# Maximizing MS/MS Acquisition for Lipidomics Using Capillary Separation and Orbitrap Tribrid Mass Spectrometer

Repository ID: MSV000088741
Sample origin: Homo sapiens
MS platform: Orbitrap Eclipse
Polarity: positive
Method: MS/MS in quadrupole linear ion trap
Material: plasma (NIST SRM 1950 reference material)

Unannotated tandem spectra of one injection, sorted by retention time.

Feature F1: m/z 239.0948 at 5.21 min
56.9410 (9) | 57.8920 (20) | 58.9290 (12) | 59.9491 (10) | 72.9820 (45)
73.9240 (10) | 81.0080 (15) | 86.0561 (16) | 89.0781 (24) | 91.0060 (43)
98.9750 (59) | 100.0460 (12) | 102.8490 (13) | 117.0100 (33) | 119.0920 (9)
123.1130 (15) | 125.1080 (20) | 125.9091 (11) | 134.9240 (33) | 156.0551 (19)
157.9900 (32) | 173.9110 (11) | 176.0041 (12) | 184.0181 (33) | 211.9330 (21)
213.9681 (24) | 217.0060 (14) | 222.0260 (100)

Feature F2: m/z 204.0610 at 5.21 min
54.9411 (60) | 55.9781 (6) | 56.9940 (10) | 83.9970 (3) | 86.1100 (29)
86.9751 (3) | 88.1161 (10) | 100.1121 (100) | 119.0970 (6) | 123.9530 (5)
132.0950 (3) | 134.0700 (4) | 135.1271 (5) | 146.0241 (4) | 147.9700 (42)
149.0121 (8) | 150.0110 (22) | 151.9720 (4) | 165.9730 (8) | 168.0110 (37)
171.1551 (3) | 174.1550 (18) | 176.9241 (4) | 182.9020 (22) | 186.1480 (5)
189.0561 (4)

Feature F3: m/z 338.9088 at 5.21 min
80.9910 (31) | 90.9770 (47) | 105.0631 (28) | 135.0100 (30) | 145.0520 (20)
172.8790 (15) | 193.9150 (11) | 203.0260 (63) | 220.9180 (20) | 221.2260 (13)
240.8311 (11) | 242.9960 (45) | 247.0010 (11) | 253.1670 (10) | 256.9071 (10)
264.7790 (10) | 270.2861 (16) | 270.7900 (100) | 271.1421 (79) | 274.9510 (9)
279.9890 (10) | 283.1470 (11) | 288.7461 (17) | 297.8611 (9) | 303.3720 (11)
310.7861 (18) | 311.1190 (16) | 315.8311 (12)

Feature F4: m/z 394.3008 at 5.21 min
71.1031 (15) | 80.9370 (21) | 95.0010 (19) | 102.0020 (32) | 120.1230 (15)
123.1190 (100) | 128.1590 (27) | 142.1020 (20) | 143.1360 (17) | 149.1111 (22)
152.0660 (19) | 165.1841 (22) | 185.9420 (16) | 193.1730 (43) | 202.0301 (33)
215.8320 (17) | 216.1510 (29) | 216.7540 (16) | 227.0481 (21) | 228.0810 (15)
237.2321 (36) | 246.1510 (29) | 250.2201 (26) | 252.9521 (17) | 272.0870 (55)
322.2180 (14) | 341.0481 (19) | 348.2171 (17)

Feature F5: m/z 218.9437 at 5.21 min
76.9810 (19) | 82.9550 (5) | 95.0591 (100) | 104.9850 (15) | 141.0130 (35)
161.0940 (3) | 201.0950 (4) | 201.9780 (4)

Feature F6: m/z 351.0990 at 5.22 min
68.9980 (10) | 81.0980 (14) | 90.9781 (80) | 99.0481 (15) | 101.0520 (88)
123.1310 (21) | 127.0080 (10) | 145.1010 (10) | 147.0091 (14) | 162.8620 (11)
163.9321 (18) | 171.1680 (11) | 172.0681 (18) | 200.2240 (12) | 209.9951 (10)
214.7950 (16) | 216.1871 (15) | 220.9800 (17) | 227.9410 (100) | 230.8960 (19)
232.9081 (43) | 242.8421 (37) | 249.1380 (10) | 283.0091 (53) | 304.7731 (23)
322.9550 (26) | 332.7570 (16) | 333.3420 (11)

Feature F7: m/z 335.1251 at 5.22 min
71.1020 (22) | 85.0750 (44) | 89.0760 (42) | 90.8970 (36) | 92.0210 (16)
104.9801 (16) | 143.0201 (40) | 149.0281 (51) | 149.9111 (17) | 151.0770 (18)
164.0260 (36) | 184.0231 (28) | 194.7980 (28) | 206.1481 (21) | 212.9820 (100)
222.0690 (21) | 230.8711 (63) | 240.8690 (19) | 243.9061 (45) | 267.8931 (22)
280.0460 (15) | 286.0900 (15) | 286.9080 (16) | 308.2910 (21) | 312.8820 (19)
315.8890 (15) | 318.0330 (15) | 324.1640 (15)

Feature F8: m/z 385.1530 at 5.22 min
72.9761 (27) | 91.0410 (28) | 148.9640 (28) | 150.0221 (6) | 150.9211 (14)
167.1250 (23) | 168.9360 (9) | 193.0720 (8) | 202.1631 (6) | 221.0860 (19)
222.0790 (9) | 223.0961 (35) | 225.0240 (68) | 225.9200 (29) | 226.9641 (100)
229.0240 (11) | 238.9310 (16) | 239.2921 (13) | 240.1390 (19) | 240.8740 (19)
241.2431 (28) | 246.0310 (13) | 250.9590 (6) | 297.0610 (20) | 299.1390 (12)
301.0561 (37) | 318.8740 (8) | 336.9450 (6)

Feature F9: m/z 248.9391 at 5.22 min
55.0381 (13) | 56.9300 (31) | 59.0310 (20) | 81.0890 (9) | 97.1040 (16)
105.0560 (12) | 107.0741 (9) | 109.1200 (22) | 115.0561 (16) | 118.0370 (74)
119.0490 (20) | 121.0570 (9) | 123.0341 (14) | 131.0240 (11) | 132.9971 (16)
136.9980 (18) | 161.1091 (91) | 173.0891 (11) | 189.0791 (14) | 190.9320 (18)
193.0990 (100) | 212.9120 (14) | 220.9500 (38) | 223.1561 (20) | 226.0261 (13)
230.8310 (12) | 231.1530 (17) | 239.0231 (22)

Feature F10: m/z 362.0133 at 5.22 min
81.0330 (7) | 83.0030 (3) | 90.9771 (100) | 98.9951 (8) | 104.9701 (4)
123.1110 (13) | 142.0511 (5) | 164.0680 (24) | 220.8810 (32) | 222.0041 (4)
225.9900 (24) | 228.9700 (4) | 239.0491 (13) | 248.0121 (6) | 248.9900 (3)
293.7141 (4) | 320.9290 (6) | 333.9270 (3)

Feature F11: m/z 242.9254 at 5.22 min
43.9350 (6) | 56.9790 (15) | 57.9390 (4) | 62.0051 (14) | 66.9670 (4)
81.0380 (20) | 85.0080 (9) | 95.0450 (4) | 102.1031 (100) | 123.1281 (37)
128.0970 (5) | 143.0450 (9) | 145.0401 (11) | 193.1660 (19) | 201.9861 (39)
220.0940 (4)

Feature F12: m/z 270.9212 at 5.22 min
54.9860 (18) | 56.9990 (24) | 57.9860 (21) | 80.9501 (37) | 88.0880 (35)
88.9720 (22) | 95.0421 (27) | 97.0220 (27) | 99.0461 (33) | 102.0840 (17)
104.9620 (67) | 123.1050 (27) | 130.0330 (26) | 134.9210 (100) | 140.8520 (41)
142.0681 (79) | 145.0241 (22) | 161.0340 (19) | 164.8800 (25) | 171.1310 (28)
183.0540 (17) | 202.2520 (17) | 202.9590 (29) | 211.1020 (20) | 228.9051 (60)
229.2901 (34) | 242.8690 (66) | 252.9741 (15)

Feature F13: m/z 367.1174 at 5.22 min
59.0130 (32) | 68.9720 (7) | 84.0131 (8) | 84.9831 (30) | 101.0060 (100)
123.1020 (7) | 141.9051 (10) | 143.0430 (11) | 163.9630 (8) | 184.1200 (7)
197.0100 (6) | 212.0860 (7) | 226.0000 (49) | 227.0190 (46) | 228.1020 (7)
238.8690 (4) | 240.0831 (9) | 243.9880 (82) | 245.1180 (83) | 246.0220 (6)
262.9590 (4) | 269.2600 (5) | 290.1151 (7) | 300.1900 (10) | 307.8840 (4)
327.0400 (5) | 350.1220 (8) | 351.3040 (6)

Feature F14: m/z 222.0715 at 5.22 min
54.9270 (3) | 72.9881 (26) | 74.0000 (4) | 74.9800 (11) | 91.0441 (28)
92.0220 (3) | 93.0101 (13) | 95.1280 (3) | 100.0620 (5) | 109.1150 (3)
121.1150 (6) | 139.0551 (3) | 148.9921 (100) | 163.0111 (3) | 167.0150 (3)
176.9950 (5) | 178.8550 (7) | 194.9111 (4) | 205.0880 (29) | 209.0390 (12)

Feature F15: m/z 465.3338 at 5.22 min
73.0560 (85) | 74.0810 (54) | 85.0100 (25) | 93.0311 (32) | 171.0020 (27)
191.8690 (34) | 209.9410 (32) | 224.0131 (39) | 233.1460 (37) | 249.9850 (62)
253.2540 (25) | 272.0970 (49) | 284.1050 (50) | 285.2201 (24) | 314.1481 (53)
329.8510 (31) | 345.2000 (26) | 348.1510 (39) | 359.1930 (43) | 360.3250 (31)
361.1350 (91) | 363.0301 (91) | 366.2130 (26) | 420.0500 (26) | 433.0551 (100)
437.2010 (55) | 448.9400 (65) | 463.2690 (26)

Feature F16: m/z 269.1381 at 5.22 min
55.9200 (14) | 56.9830 (52) | 69.0671 (9) | 70.9270 (27) | 81.0680 (7)
83.9990 (7) | 85.0351 (8) | 88.0270 (17) | 99.0580 (100) | 100.0880 (64)
102.1420 (9) | 109.0470 (5) | 128.9030 (4) | 133.9951 (17) | 147.1160 (10)
148.9690 (4) | 156.0261 (6) | 158.0480 (39) | 163.9590 (81) | 171.9490 (5)
195.1650 (5) | 195.9541 (7) | 200.0781 (7) | 206.1541 (9) | 216.1530 (6)
229.0570 (5) | 235.0820 (10) | 252.0231 (9)

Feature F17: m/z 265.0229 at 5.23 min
55.0120 (9) | 56.9961 (28) | 62.0210 (16) | 66.9830 (8) | 69.0200 (8)
73.0280 (11) | 80.9560 (31) | 84.0980 (16) | 85.0610 (19) | 95.1040 (19)
97.0481 (9) | 98.9790 (33) | 101.1020 (9) | 102.1131 (100) | 117.0200 (13)
123.0571 (40) | 135.1570 (10) | 144.9510 (56) | 146.0321 (15) | 159.0130 (31)
162.9480 (13) | 177.1280 (15) | 202.1540 (36) | 205.1610 (12) | 215.1411 (13)
223.1110 (13) | 224.0300 (13) | 247.1990 (9)

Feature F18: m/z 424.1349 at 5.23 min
80.8690 (7) | 90.9690 (11) | 99.0101 (100) | 101.0750 (5) | 101.9630 (8)
137.1380 (5) | 152.1400 (4) | 157.0031 (10) | 184.1480 (12) | 201.9900 (5)
212.0730 (6) | 237.0620 (6) | 249.2150 (4) | 264.9590 (4) | 270.9541 (4)
282.8530 (13) | 283.2130 (5) | 300.7270 (5) | 301.1670 (10) | 302.2861 (4)
320.9021 (4) | 324.1891 (5) | 328.0920 (7) | 352.0660 (9) | 355.8251 (11)
392.4220 (5) | 401.0141 (5) | 406.3820 (4)

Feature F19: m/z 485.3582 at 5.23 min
60.0320 (7) | 80.9900 (12) | 102.0701 (95) | 103.0110 (8) | 123.9680 (8)
157.1160 (11) | 183.7820 (15) | 184.1101 (100) | 185.1080 (76) | 186.1680 (55)
223.0841 (12) | 263.0930 (14) | 269.1301 (13) | 286.1690 (11) | 298.1220 (9)
303.1230 (16) | 304.1400 (45) | 316.0220 (16) | 334.2620 (8) | 386.4680 (31)
387.3631 (20) | 400.1210 (13) | 416.2201 (16) | 424.4881 (7) | 439.5120 (8)
446.4780 (13) | 469.7480 (8) | 471.7520 (13)

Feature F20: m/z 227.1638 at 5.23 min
54.9461 (100) | 72.9610 (16) | 83.1060 (48) | 84.9351 (14) | 90.9430 (94)
103.0111 (4) | 209.1010 (3)

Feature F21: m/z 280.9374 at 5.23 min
56.9870 (20) | 57.9010 (6) | 59.0370 (6) | 72.9761 (59) | 80.9170 (10)
82.9310 (43) | 91.0450 (51) | 95.0900 (10) | 97.0780 (9) | 99.0230 (6)
109.0730 (16) | 111.1441 (7) | 144.9240 (36) | 149.9960 (22) | 181.1160 (7)
207.1201 (11) | 217.0030 (6) | 221.0630 (8) | 222.9781 (14) | 225.0300 (9)
229.0230 (15) | 234.7650 (6) | 235.1340 (7) | 238.8330 (8) | 253.0270 (9)
263.1270 (9) | 264.9521 (32) | 266.9780 (100)

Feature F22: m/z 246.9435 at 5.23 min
54.9180 (7) | 56.9700 (3) | 80.9560 (4) | 82.9651 (3) | 86.0050 (4)
100.1050 (34) | 115.0571 (4) | 121.0430 (4) | 130.8900 (4) | 149.0600 (5)
164.9441 (4) | 167.9610 (7) | 174.9870 (7) | 193.0930 (3) | 219.0280 (10)
224.0500 (100) | 229.0350 (8)

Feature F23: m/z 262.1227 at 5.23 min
54.9120 (6) | 84.1130 (8) | 84.9580 (21) | 98.9401 (36) | 106.0271 (9)
109.0301 (6) | 121.0991 (9) | 125.9911 (7) | 143.9541 (8) | 150.0281 (9)
159.9811 (11) | 161.0690 (7) | 163.9340 (16) | 191.1461 (6) | 200.2340 (9)
201.9830 (100) | 204.0701 (38) | 206.0201 (9) | 211.1011 (9) | 215.8510 (12)
218.1020 (23) | 218.9471 (9) | 220.0541 (41) | 222.0370 (11) | 225.9480 (11)
237.0090 (7) | 243.8580 (21) | 244.2110 (27)

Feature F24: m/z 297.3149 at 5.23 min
54.9590 (15) | 57.0181 (18) | 68.8850 (6) | 71.0090 (5) | 73.0510 (22)
75.0501 (3) | 81.1010 (10) | 83.0291 (5) | 85.0331 (5) | 91.0141 (26)
95.0950 (5) | 97.1130 (6) | 225.0720 (32) | 225.9951 (15) | 227.0140 (100)
229.0820 (17) | 230.8661 (6) | 279.1790 (4) | 281.0461 (5) | 282.9290 (16)

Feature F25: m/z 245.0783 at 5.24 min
54.9600 (7) | 56.9750 (4) | 83.0911 (7) | 84.9461 (6) | 86.0040 (3)
99.0200 (7) | 100.0350 (3) | 102.1090 (4) | 125.9980 (5) | 144.9820 (10)
161.0040 (4) | 163.0001 (5) | 165.0750 (4) | 188.9771 (4) | 202.1160 (7)
204.0051 (100) | 222.1080 (83) | 227.0690 (7)

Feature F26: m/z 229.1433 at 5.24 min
55.0060 (7) | 57.0030 (5) | 69.0120 (20) | 73.0560 (4) | 83.0810 (5)
88.0461 (7) | 89.0620 (4) | 90.9940 (3) | 95.0310 (5) | 100.0711 (100)
105.0581 (6) | 108.0320 (14) | 114.0040 (12) | 115.0030 (10) | 142.0040 (3)
150.9411 (6) | 201.0010 (5) | 210.9530 (5)

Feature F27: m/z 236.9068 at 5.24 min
54.9080 (12) | 56.9761 (25) | 58.9620 (31) | 83.0200 (12) | 88.9410 (14)
90.9311 (100) | 93.1041 (16) | 95.0140 (31) | 98.9290 (14) | 105.0650 (18)
109.0531 (12) | 111.0871 (17) | 125.0380 (18) | 137.0871 (13) | 140.9930 (16)
144.9930 (11) | 159.0700 (15) | 163.0190 (11) | 167.1130 (11) | 169.0170 (17)
169.8651 (10) | 177.1190 (32) | 178.9941 (16) | 180.8500 (10) | 181.2020 (13)
190.8940 (23) | 218.9220 (20) | 219.9940 (32)

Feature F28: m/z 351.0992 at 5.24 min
80.9130 (16) | 99.0220 (100) | 101.1000 (7) | 142.0710 (3) | 217.1640 (3)
228.0481 (4) | 228.9680 (6) | 238.0450 (3) | 282.0340 (4) | 292.9670 (3)
326.0500 (5)

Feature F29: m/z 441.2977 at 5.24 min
57.9400 (5) | 83.8971 (5) | 91.0330 (3) | 99.1141 (100) | 102.0810 (45)
123.1420 (8) | 128.0430 (4) | 140.0940 (34) | 170.9491 (3) | 184.8001 (3)
202.0360 (6) | 216.2180 (4) | 290.9470 (4) | 301.3740 (6) | 315.3500 (12)
341.1581 (22) | 352.0670 (30)

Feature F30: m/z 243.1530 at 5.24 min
43.9551 (4) | 54.9341 (74) | 56.9310 (9) | 62.0480 (4) | 72.9071 (16)
81.0170 (6) | 81.9850 (4) | 83.0710 (79) | 84.9191 (100) | 87.0140 (8)
101.0240 (6) | 103.0080 (21) | 104.1351 (7) | 112.0080 (7) | 121.0210 (4)
123.0990 (8) | 124.1000 (6) | 132.0000 (4) | 144.0350 (27) | 159.9610 (19)
164.0220 (73) | 186.2071 (4) | 187.9651 (5) | 202.1520 (9) | 203.0090 (5)
213.9350 (4) | 215.9220 (13) | 226.1210 (43)

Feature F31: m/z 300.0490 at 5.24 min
56.9251 (19) | 57.9740 (7) | 61.9940 (10) | 81.0370 (32) | 84.1031 (8)
86.0800 (100) | 99.0441 (12) | 102.1320 (54) | 112.1170 (5) | 115.0551 (17)
123.0611 (84) | 143.0281 (41) | 145.0630 (8) | 158.9740 (26) | 162.0060 (4)
164.0901 (8) | 165.1320 (4) | 176.0040 (8) | 184.1671 (6) | 193.1070 (29)
202.0750 (45) | 216.1520 (57) | 221.7610 (6) | 227.0460 (6) | 244.9371 (5)
245.2510 (5) | 250.1510 (17) | 282.0350 (14)

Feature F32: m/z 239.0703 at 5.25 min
42.9260 (2) | 56.9240 (6) | 58.9960 (5) | 69.0430 (3) | 73.0290 (22)
80.9831 (3) | 84.9221 (3) | 88.9540 (17) | 90.9451 (29) | 94.9910 (5)
105.0720 (12) | 108.9840 (3) | 110.9500 (3) | 121.0890 (4) | 123.0520 (6)
132.9571 (2) | 134.9860 (2) | 148.9861 (3) | 162.8621 (4) | 165.0220 (4)
167.2050 (2) | 170.9531 (3) | 175.0741 (2) | 197.0860 (2) | 203.2491 (2)
210.7560 (2) | 221.1200 (48) | 239.0670 (100)

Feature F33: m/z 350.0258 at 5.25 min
81.0180 (31) | 83.0320 (17) | 83.9580 (17) | 99.0760 (29) | 115.0810 (23)
122.8670 (10) | 140.0361 (15) | 143.1030 (97) | 145.1000 (20) | 147.1021 (9)
147.9730 (14) | 159.0520 (36) | 164.0290 (93) | 184.1380 (22) | 202.0591 (100)
209.0570 (13) | 216.0670 (53) | 226.9980 (36) | 230.0920 (11) | 242.0560 (47)
243.0961 (50) | 245.0751 (13) | 250.0990 (89) | 292.0740 (10) | 305.9440 (11)
315.0130 (11) | 327.0130 (10) | 331.9020 (10)

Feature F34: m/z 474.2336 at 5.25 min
86.0460 (4) | 102.0260 (12) | 115.0340 (4) | 122.8790 (14) | 176.1110 (19)
211.7561 (5) | 216.1410 (100) | 216.7800 (11) | 239.8110 (4) | 241.8070 (6)
242.1390 (4) | 245.7631 (4) | 255.0341 (5) | 259.1140 (7) | 259.9800 (47)
270.1161 (5) | 280.2231 (4) | 286.0090 (12) | 291.8120 (5) | 317.2120 (4)
322.2750 (4) | 332.8750 (20) | 334.0361 (4) | 335.8871 (7) | 341.0810 (4)
350.9581 (6) | 375.7610 (10) | 456.9800 (9)

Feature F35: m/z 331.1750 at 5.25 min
73.0080 (4) | 80.9890 (12) | 83.0050 (6) | 91.0150 (15) | 92.0870 (7)
95.1270 (4) | 98.9770 (100) | 100.9510 (3) | 107.0631 (4) | 108.0700 (20)
117.0520 (5) | 169.0130 (4) | 177.0361 (5) | 187.0211 (5) | 188.9941 (5)
194.8500 (5) | 201.0360 (3) | 224.0401 (3) | 228.8900 (6) | 238.9830 (3)
263.1540 (8) | 270.9770 (11) | 272.8300 (7) | 273.1410 (9) | 285.1010 (9)
286.9231 (3) | 302.7050 (10) | 331.1790 (91)

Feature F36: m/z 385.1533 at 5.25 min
71.0580 (23) | 73.0770 (23) | 88.9970 (11) | 91.0720 (23) | 101.0021 (40)
111.0930 (63) | 129.0580 (100) | 144.1120 (11) | 147.0250 (89) | 149.1060 (15)
151.1430 (18) | 163.8620 (18) | 166.9731 (12) | 187.0440 (13) | 194.1250 (14)
222.1290 (22) | 223.2140 (21) | 225.1261 (20) | 226.0911 (23) | 226.9751 (55)
228.0211 (37) | 240.0541 (15) | 240.9570 (15) | 242.1730 (23) | 246.8740 (43)
285.0950 (13) | 300.1350 (20) | 355.0640 (38)

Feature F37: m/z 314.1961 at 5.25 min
54.9211 (52) | 56.9290 (6) | 81.0480 (27) | 91.0480 (100) | 92.0210 (49)
99.0870 (9) | 148.9451 (38) | 149.9640 (23) | 224.9740 (61) | 226.0341 (6)

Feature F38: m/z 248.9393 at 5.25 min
43.9370 (11) | 54.9480 (21) | 56.9440 (28) | 58.0411 (41) | 59.0660 (15)
66.9330 (11) | 81.0150 (79) | 85.0681 (11) | 86.9560 (11) | 88.0720 (13)
90.9560 (16) | 101.0910 (46) | 102.0350 (59) | 115.0130 (18) | 123.1180 (40)
145.0771 (100) | 159.0110 (48) | 162.0610 (14) | 193.1280 (16) | 194.0600 (11)
202.1140 (71) | 204.0440 (73) | 206.2150 (23) | 222.0941 (23) | 224.7850 (20)
226.8960 (72) | 230.0361 (14) | 232.1010 (68)

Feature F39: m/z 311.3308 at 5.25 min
56.9610 (6) | 73.0800 (17) | 83.0750 (3) | 91.0141 (17) | 221.0630 (73)
224.9751 (41) | 227.0710 (7) | 239.0220 (100)

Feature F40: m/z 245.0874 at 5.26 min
54.9911 (7) | 83.0300 (5) | 84.9881 (5) | 99.0010 (5) | 100.0490 (4)
102.1030 (5) | 125.9861 (5) | 139.9500 (3) | 145.0000 (12) | 160.9970 (3)
162.9390 (7) | 164.9660 (5) | 165.9690 (4) | 202.1051 (6) | 204.0260 (100)
222.0900 (94) | 227.1210 (6)

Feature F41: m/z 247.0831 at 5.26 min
54.9570 (7) | 56.9860 (4) | 58.9701 (4) | 69.0370 (5) | 73.0011 (4)
81.0680 (6) | 93.0250 (4) | 95.0161 (6) | 100.0921 (51) | 103.0880 (4)
109.0230 (5) | 120.9880 (5) | 123.0720 (4) | 124.0431 (4) | 137.0560 (4)
148.9660 (13) | 164.9331 (4) | 167.9200 (7) | 173.1100 (5) | 174.9890 (8)
189.0950 (4) | 203.1170 (4) | 205.0441 (5) | 206.0471 (5) | 219.2040 (8)
222.2250 (4) | 224.0760 (100) | 229.0770 (9)

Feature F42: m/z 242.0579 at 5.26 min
57.0050 (11) | 57.8941 (10) | 80.9740 (12) | 83.9490 (4) | 86.1020 (63)
88.0611 (7) | 99.0521 (10) | 102.1081 (8) | 110.0120 (5) | 123.0290 (9)
126.1070 (50) | 129.9941 (5) | 139.9931 (5) | 141.9870 (4) | 157.9350 (100)
158.9200 (8) | 159.9850 (41) | 164.0920 (20) | 170.9480 (7) | 176.0031 (34)
182.1210 (4) | 195.8691 (4) | 198.0250 (5) | 202.1240 (10) | 214.0280 (20)
215.9870 (91) | 233.0110 (4) | 234.0361 (15)

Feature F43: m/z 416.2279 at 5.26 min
70.9110 (3) | 73.0000 (6) | 81.0301 (6) | 84.0420 (3) | 91.1050 (6)
102.0491 (6) | 110.9340 (5) | 119.1181 (6) | 123.0590 (40) | 129.0150 (5)
145.0101 (5) | 146.9981 (3) | 159.1221 (11) | 176.0940 (8) | 184.1230 (4)
202.0891 (53) | 216.1130 (100) | 255.3100 (4) | 274.8820 (3) | 345.9240 (27)
366.1590 (3)

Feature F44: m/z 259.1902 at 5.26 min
54.9480 (12) | 56.9780 (8) | 83.0330 (10) | 86.1210 (18) | 99.1120 (9)
101.0540 (13) | 111.0380 (15) | 128.9730 (41) | 141.9250 (9) | 147.1460 (8)
154.8311 (10) | 157.0140 (25) | 158.9510 (81) | 161.0270 (10) | 166.9890 (28)
175.0401 (19) | 183.0060 (16) | 183.9780 (10) | 184.8650 (12) | 185.2000 (11)
186.9691 (11) | 190.8990 (12) | 199.0680 (10) | 202.9720 (11) | 213.0530 (38)
215.0110 (100) | 231.1451 (25) | 241.0781 (20)

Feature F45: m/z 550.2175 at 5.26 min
148.9520 (14) | 149.9220 (16) | 150.9580 (16) | 167.0440 (29) | 221.0541 (52)
222.0510 (49) | 222.8030 (14) | 223.2260 (23) | 224.0850 (31) | 225.1430 (35)
226.0881 (31) | 227.0310 (24) | 227.8581 (21) | 238.8380 (35) | 239.1830 (25)
240.0190 (100) | 241.0000 (66) | 242.2020 (24) | 295.0181 (23) | 295.9671 (29)
297.1030 (41) | 298.7370 (16) | 299.8420 (32) | 301.0170 (22) | 354.9960 (18)
370.2190 (19) | 370.9780 (15) | 372.1160 (60)

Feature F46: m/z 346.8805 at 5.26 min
62.0261 (5) | 80.9021 (71) | 88.0580 (5) | 88.9421 (5) | 91.0030 (42)
100.0600 (9) | 102.0920 (30) | 122.9690 (9) | 124.0881 (21) | 142.0151 (10)
142.8680 (38) | 164.0021 (6) | 190.0700 (4) | 204.1730 (5) | 206.1320 (12)
210.9830 (15) | 213.0201 (4) | 220.7491 (8) | 221.0700 (9) | 223.1481 (6)
224.0291 (100) | 246.0871 (16) | 247.0470 (17) | 291.1501 (4) | 291.7511 (6)
301.0360 (5) | 307.0840 (8) | 329.0891 (6)

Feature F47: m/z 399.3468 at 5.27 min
71.0580 (22) | 81.0600 (8) | 83.0451 (8) | 85.0310 (9) | 88.0410 (21)
101.0541 (26) | 101.8900 (7) | 111.0671 (11) | 129.0211 (32) | 140.8851 (7)
146.9660 (25) | 182.8400 (9) | 199.0101 (71) | 200.0910 (9) | 201.0621 (10)
202.0221 (10) | 214.8720 (9) | 220.9540 (10) | 235.0860 (12) | 240.8260 (22)
241.1570 (10) | 247.2391 (12) | 259.0591 (100) | 260.1330 (10) | 300.0571 (12)
323.9061 (13) | 352.2851 (14) | 382.1280 (10)

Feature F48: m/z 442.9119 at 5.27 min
72.9920 (14) | 81.0301 (7) | 83.9731 (6) | 91.0110 (20) | 102.0010 (23)
123.0010 (20) | 124.0741 (6) | 148.9540 (19) | 166.1501 (6) | 167.1550 (20)
170.9330 (19) | 202.0510 (16) | 203.1580 (8) | 215.9600 (14) | 217.1420 (11)
221.0910 (59) | 238.9491 (100) | 284.1810 (6) | 285.0450 (28) | 285.6911 (12)
298.9891 (26) | 306.9050 (7) | 335.1490 (21) | 335.7330 (26) | 355.2070 (7)
374.8560 (10) | 392.7100 (12) | 442.9100 (57)

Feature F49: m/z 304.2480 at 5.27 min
54.9570 (7) | 56.9410 (4) | 68.9931 (51) | 72.9550 (6) | 81.0350 (4)
81.9850 (4) | 84.9801 (4) | 87.9711 (4) | 98.9980 (18) | 111.0980 (100)
113.0910 (18) | 117.1081 (5) | 123.0380 (6) | 141.9661 (4) | 142.9761 (4)
162.9940 (9) | 164.0981 (6) | 180.9161 (10) | 198.8380 (4) | 199.2451 (8)
204.0540 (4) | 215.0610 (12) | 286.2020 (7)

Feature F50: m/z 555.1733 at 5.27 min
84.0590 (13) | 92.9360 (15) | 226.1410 (10) | 227.2610 (21) | 241.1090 (15)
298.1701 (100) | 301.9980 (16) | 303.2480 (14) | 314.2750 (11) | 344.6630 (11)
350.0520 (17) | 350.8990 (24) | 355.9791 (13) | 356.7661 (14) | 358.1500 (11)
359.0880 (14) | 365.7250 (12) | 367.0760 (19) | 392.0261 (16) | 423.4771 (35)
437.1100 (25) | 440.4881 (10) | 449.4770 (12) | 458.9970 (14) | 477.4570 (11)
497.1790 (11) | 504.8510 (12) | 508.9921 (11)

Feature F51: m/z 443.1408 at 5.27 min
56.9510 (6) | 71.0130 (10) | 121.0770 (5) | 139.1470 (14) | 148.9850 (4)
167.0741 (4) | 185.1201 (27) | 203.0970 (100) | 221.1170 (8) | 222.1150 (6)
239.0970 (6) | 240.0050 (11) | 315.3020 (4)
